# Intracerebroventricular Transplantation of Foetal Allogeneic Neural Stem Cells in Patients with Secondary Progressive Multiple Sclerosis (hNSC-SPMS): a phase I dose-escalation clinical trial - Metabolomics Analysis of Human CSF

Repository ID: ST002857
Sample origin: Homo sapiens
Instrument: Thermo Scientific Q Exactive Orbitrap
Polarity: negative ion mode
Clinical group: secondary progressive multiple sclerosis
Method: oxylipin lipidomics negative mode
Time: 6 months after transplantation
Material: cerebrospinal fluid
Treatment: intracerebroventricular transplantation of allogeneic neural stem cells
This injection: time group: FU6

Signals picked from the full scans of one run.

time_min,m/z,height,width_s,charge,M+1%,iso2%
5.21,351.221,3.0e4,3,-,-,-
5.22,363.221,9.0e4,3,1,23,-
5.22,531.317,5.3e4,3,1,28,-
5.22,723.108,2.7e4,2,-,-,-
5.23,733.137,9.7e4,3,1,69,48
5.24,387.061,2.6e5,3,1,30,17
5.24,353.216,2.2e4,4,-,-,-
5.25,573.091,8.8e4,2,1,38,-
5.25,475.364,3.3e4,2,-,-,-
5.27,451.058,4.3e4,1,-,-,-
5.27,519.103,1.2e5,2,-,-,-
5.27,154.086,6.7e4,1,-,-,-
5.27,599.060,5.7e4,1,-,-,-
5.28,659.027,9.3e4,1,-,-,-
5.28,171.027,8.0e4,16,-,-,-
5.28,284.085,1.0e5,4,-,-,-
5.29,243.035,2.2e5,3,-,-,-
5.29,239.671,1.7e5,3,-,-,-
5.29,164.818,1.7e5,3,-,-,-
5.29,312.172,1.4e5,4,-,-,-
5.29,224.672,1.2e5,3,-,-,-
5.29,240.666,1.1e5,3,-,-,-
5.29,598.130,1.1e5,3,-,-,-
5.29,311.100,8.8e4,3,-,-,-
5.29,579.678,8.4e4,2,-,-,-
5.29,152.005,7.6e4,4,-,-,-
5.29,136.047,3.0e5,3,-,-,-
5.29,321.210,1.8e5,2,-,-,-
5.29,150.988,1.8e5,3,-,-,-
5.29,167.019,1.5e5,4,-,-,-
5.29,639.182,1.4e5,2,-,-,-
5.29,301.041,1.3e5,3,-,-,-
5.29,267.054,1.3e5,3,-,-,-
5.29,133.068,1.3e5,3,-,-,-
5.29,282.994,1.2e5,4,-,-,-
5.29,210.066,1.1e5,3,-,-,-
5.29,301.006,1.1e5,3,-,-,-
5.29,436.083,9.8e4,5,-,-,-
5.30,223.677,2.0e5,3,-,-,-
5.30,165.260,1.8e5,3,-,-,-
5.30,475.364,1.6e5,1,-,-,-
5.30,221.048,1.4e5,3,-,-,-
5.30,265.148,1.1e5,5,-,-,-
5.30,381.054,1.0e5,3,-,-,-
5.30,326.187,9.1e4,5,-,-,-
5.30,139.006,9.1e4,4,-,-,-
5.30,151.050,8.8e4,3,-,-,-
5.30,145.050,7.7e4,3,-,-,-
5.30,120.055,6.5e4,6,-,-,-
5.30,159.975,1.2e5,4,-,-,-
5.30,643.140,9.2e4,3,-,-,-
5.30,507.030,8.9e4,2,-,-,-
5.30,101.932,8.0e4,3,-,-,-
5.30,511.234,7.6e4,19,-,-,-
5.31,391.019,1.6e5,2,-,-,-
5.31,599.114,1.0e5,1,-,-,-
5.31,151.012,9.9e4,3,-,-,-
5.31,340.203,8.0e4,4,-,-,-
5.31,178.098,4.8e4,2,-,-,-
5.31,449.312,1.5e5,2,-,-,-
5.31,433.066,1.0e5,2,-,-,-
5.31,659.027,9.8e4,2,-,-,-
5.31,117.927,9.4e4,4,-,-,-
5.31,511.061,7.6e4,2,-,-,-
5.31,118.961,6.0e4,2,-,-,-
5.31,525.079,5.6e4,2,-,-,-
5.31,121.028,5.5e4,2,-,-,-
5.32,553.110,1.4e5,3,-,-,-
5.32,531.046,1.1e5,2,-,-,-
5.32,377.003,1.1e5,2,-,-,-
5.32,223.119,9.1e4,3,-,-,-
5.32,187.097,5.5e4,4,-,-,-
5.32,491.089,4.8e4,2,-,-,-
5.32,495.049,1.2e5,2,-,-,-
5.32,171.102,8.6e4,3,-,-,-
5.32,238.959,6.5e4,2,-,-,-
5.32,731.067,6.0e4,3,-,-,-
5.32,517.031,5.8e4,1,-,-,-
5.32,115.039,4.8e4,19,-,-,-
5.32,157.086,3.9e4,3,-,-,-
5.32,494.070,3.8e4,2,-,-,-
5.32,127.037,3.3e4,4,-,-,-
5.33,595.101,9.7e4,3,-,-,-
5.33,649.088,5.6e4,3,-,-,-
5.33,433.011,1.1e5,3,-,-,-
5.33,451.023,6.2e4,2,-,-,-
5.33,164.082,3.6e4,3,-,-,-
5.33,121.039,3.3e4,14,-,-,-
5.33,393.172,2.9e4,10,-,-,-
5.33,187.133,2.2e4,10,-,-,-
5.34,162.892,5.3e4,18,-,-,-
5.34,403.092,4.1e4,4,-,-,-
5.34,143.070,3.6e4,18,-,-,-
5.34,226.007,3.3e4,2,-,-,-
5.34,731.178,3.2e4,12,-,-,-
5.34,156.894,3.1e4,14,-,-,-
5.34,302.023,2.8e4,3,-,-,-
5.34,187.941,2.1e4,2,-,-,-
5.34,202.108,2.0e4,2,-,-,-
5.35,145.086,3.1e4,14,-,-,-
